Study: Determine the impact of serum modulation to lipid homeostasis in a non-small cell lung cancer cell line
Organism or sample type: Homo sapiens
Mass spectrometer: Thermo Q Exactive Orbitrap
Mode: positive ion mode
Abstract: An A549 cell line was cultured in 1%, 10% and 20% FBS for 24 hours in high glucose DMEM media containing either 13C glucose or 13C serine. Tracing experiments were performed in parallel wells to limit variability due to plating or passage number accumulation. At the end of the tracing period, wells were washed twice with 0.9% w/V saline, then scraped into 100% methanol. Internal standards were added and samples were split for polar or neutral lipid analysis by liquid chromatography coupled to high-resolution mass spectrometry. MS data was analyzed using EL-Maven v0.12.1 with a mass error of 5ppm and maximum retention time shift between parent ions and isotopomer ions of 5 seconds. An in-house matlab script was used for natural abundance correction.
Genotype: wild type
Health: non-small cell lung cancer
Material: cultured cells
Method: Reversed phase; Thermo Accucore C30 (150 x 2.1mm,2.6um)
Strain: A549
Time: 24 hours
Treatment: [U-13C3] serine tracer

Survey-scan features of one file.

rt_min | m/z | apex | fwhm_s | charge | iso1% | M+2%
14.40 | 454.461 | 3.1e5 | 11 | 1 | 29 | -
14.41 | 596.222 | 2.7e5 | 56 | - | - | -
14.41 | 459.416 | 1.1e5 | 8 | - | - | -
14.42 | 510.452 | 9.1e4 | 11 | - | - | -
14.51 | 652.491 | 1.7e5 | 11 | - | - | -
14.54 | 746.519 | 9.4e4 | 123 | - | - | -
14.57 | 552.196 | 1.3e5 | 46 | - | - | -
14.62 | 489.427 | 1.7e5 | 11 | 1 | 32 | -
14.62 | 752.522 | 1.4e5 | 9 | 1 | 46 | -
14.63 | 484.472 | 2.2e5 | 9 | 1 | 29 | -
14.63 | 467.446 | 1.0e5 | 9 | - | - | -
14.69 | 524.504 | 1.9e5 | 10 | 1 | 42 | -
14.69 | 507.477 | 1.6e5 | 11 | 1 | 41 | -
14.73 | 678.506 | 4.3e5 | 25 | 1 | 38 | 10
14.76 | 623.386 | 3.2e5 | 7 | 1 | 36 | -
14.78 | 640.412 | 1.7e5 | 7 | - | - | -
14.80 | 799.281 | 1.3e5 | 8 | - | - | -
14.81 | 647.511 | 1.6e5 | 9 | - | - | -
14.82 | 329.156 | 1.5e5 | 257 | - | - | -
14.83 | 758.285 | 6.2e5 | 7 | 1 | 33 | -
14.83 | 612.163 | 5.1e5 | 51 | 1 | 47 | 29
14.83 | 798.278 | 4.5e5 | 7 | - | - | -
14.83 | 793.322 | 2.6e5 | 8 | 1 | 29 | -
14.83 | 821.354 | 1.7e5 | 6 | 1 | 34 | -
14.83 | 780.229 | 9.7e4 | 21 | 1 | 35 | -
14.84 | 722.532 | 9.6e4 | 12 | 1 | 62 | -
14.85 | 791.307 | 3.8e5 | 8 | 1 | 31 | -
14.87 | 819.338 | 2.2e5 | 10 | 1 | 38 | -
14.88 | 796.262 | 3.8e5 | 10 | 1 | 30 | -
14.89 | 809.317 | 9.1e4 | 7 | - | - | -
14.90 | 778.230 | 5.7e5 | 23 | 1 | 49 | -
14.91 | 554.514 | 1.1e5 | 11 | 1 | 34 | -
14.92 | 750.503 | 1.2e5 | 12 | 1 | 41 | -
14.97 | 441.297 | 2.9e5 | 87 | - | - | -
15.03 | 488.394 | 1.2e5 | 29 | - | - | -
15.03 | 464.373 | 1.1e5 | 80 | 1 | 33 | -
15.04 | 419.315 | 6.1e5 | 66 | - | - | -
15.04 | 355.368 | 5.1e5 | 47 | 1 | 25 | -
15.05 | 606.449 | 1.1e5 | 18 | - | - | -
15.06 | 911.479 | 3.3e5 | 9 | - | - | -
15.07 | 385.273 | 6.2e5 | 8 | 1 | 23 | -
15.07 | 673.527 | 4.1e5 | 9 | 1 | 36 | -
15.07 | 867.516 | 2.2e5 | 7 | 1 | 44 | 16
15.08 | 889.498 | 7.5e5 | 9 | 1 | 51 | 15
15.08 | 754.537 | 9.7e4 | 11 | 1 | 50 | -
15.08 | 704.521 | 3.4e5 | 12 | - | - | -
15.08 | 912.483 | 2.1e5 | 9 | 1 | 31 | -
15.10 | 580.433 | 1.4e5 | 10 | 1 | 34 | -
15.11 | 433.331 | 1.7e5 | 36 | - | - | -
15.12 | 705.525 | 1.5e5 | 12 | - | - | -
15.12 | 676.679 | 1.4e5 | 34 | 1 | 28 | -
15.13 | 340.348 | 2.8e5 | 55 | - | - | -
15.13 | 647.421 | 2.7e5 | 7 | 1 | 45 | -
15.13 | 384.402 | 1.2e5 | 48 | - | - | -
15.14 | 810.527 | 9.2e4 | 14 | - | - | -
15.17 | 675.675 | 2.9e5 | 37 | - | - | -
15.18 | 361.326 | 3.5e5 | 54 | - | - | -
15.18 | 420.318 | 1.5e5 | 65 | - | - | -
15.19 | 321.315 | 3.0e5 | 49 | - | - | -
15.26 | 383.399 | 4.9e5 | 48 | - | - | -
15.27 | 682.458 | 1.7e5 | 7 | 1 | 57 | -
15.27 | 376.297 | 1.4e5 | 55 | - | - | -
15.27 | 665.432 | 1.2e5 | 6 | 1 | 40 | -
15.27 | 697.657 | 1.0e5 | 35 | - | - | -
15.30 | 860.543 | 3.8e5 | 8 | 1 | 48 | 15
15.32 | 865.498 | 9.6e4 | 6 | 1 | 58 | -
15.34 | 791.307 | 2.6e5 | 6 | - | - | -
15.35 | 758.285 | 1.2e5 | 7 | - | - | -
15.35 | 676.490 | 1.1e5 | 19 | 1 | 40 | -
15.37 | 582.544 | 1.6e5 | 11 | - | - | -
15.41 | 886.559 | 6.9e5 | 6 | 1 | 50 | 15
15.41 | 891.514 | 1.6e5 | 6 | 1 | 46 | -
15.47 | 836.543 | 1.3e5 | 12 | 1 | 54 | -
15.47 | 692.521 | 1.3e5 | 19 | - | - | -
15.51 | 791.307 | 2.4e5 | 7 | 1 | 33 | -
15.52 | 698.511 | 1.4e5 | 14 | 1 | 45 | -
15.52 | 758.285 | 1.1e5 | 6 | - | - | -
15.53 | 671.241 | 1.7e5 | 24 | 1 | 60 | -
15.54 | 730.538 | 1.4e5 | 11 | - | - | -
15.54 | 882.570 | 1.2e5 | 14 | - | - | -
15.57 | 670.241 | 3.1e5 | 26 | - | - | -
15.57 | 661.527 | 2.4e5 | 8 | 1 | 36 | -
15.59 | 388.357 | 9.5e4 | 6 | - | - | -
15.61 | 666.427 | 2.7e5 | 6 | 1 | 42 | -
15.61 | 742.538 | 9.7e4 | 12 | - | - | -
15.62 | 649.401 | 2.5e5 | 7 | 1 | 40 | -
15.63 | 798.562 | 9.2e4 | 13 | 1 | 49 | -
15.64 | 776.579 | 5.6e5 | 9 | 1 | 45 | 13
15.66 | 463.378 | 2.4e5 | 6 | 1 | 24 | -
15.66 | 485.360 | 1.4e5 | 6 | 1 | 39 | -
15.68 | 724.506 | 2.8e5 | 12 | - | - | -
15.68 | 774.280 | 1.9e5 | 6 | - | - | -
15.68 | 739.505 | 1.2e5 | 5 | 1 | 45 | -
15.69 | 687.182 | 3.6e5 | 25 | 1 | 65 | 26
15.69 | 796.262 | 1.1e5 | 6 | - | - | -
15.70 | 791.307 | 4.1e5 | 6 | 1 | 29 | -
15.73 | 686.182 | 6.0e5 | 25 | - | - | -
15.73 | 852.553 | 2.7e5 | 9 | 1 | 57 | 26
15.73 | 854.248 | 1.8e5 | 13 | 1 | 42 | -
15.74 | 876.289 | 1.7e5 | 8 | 1 | 37 | -
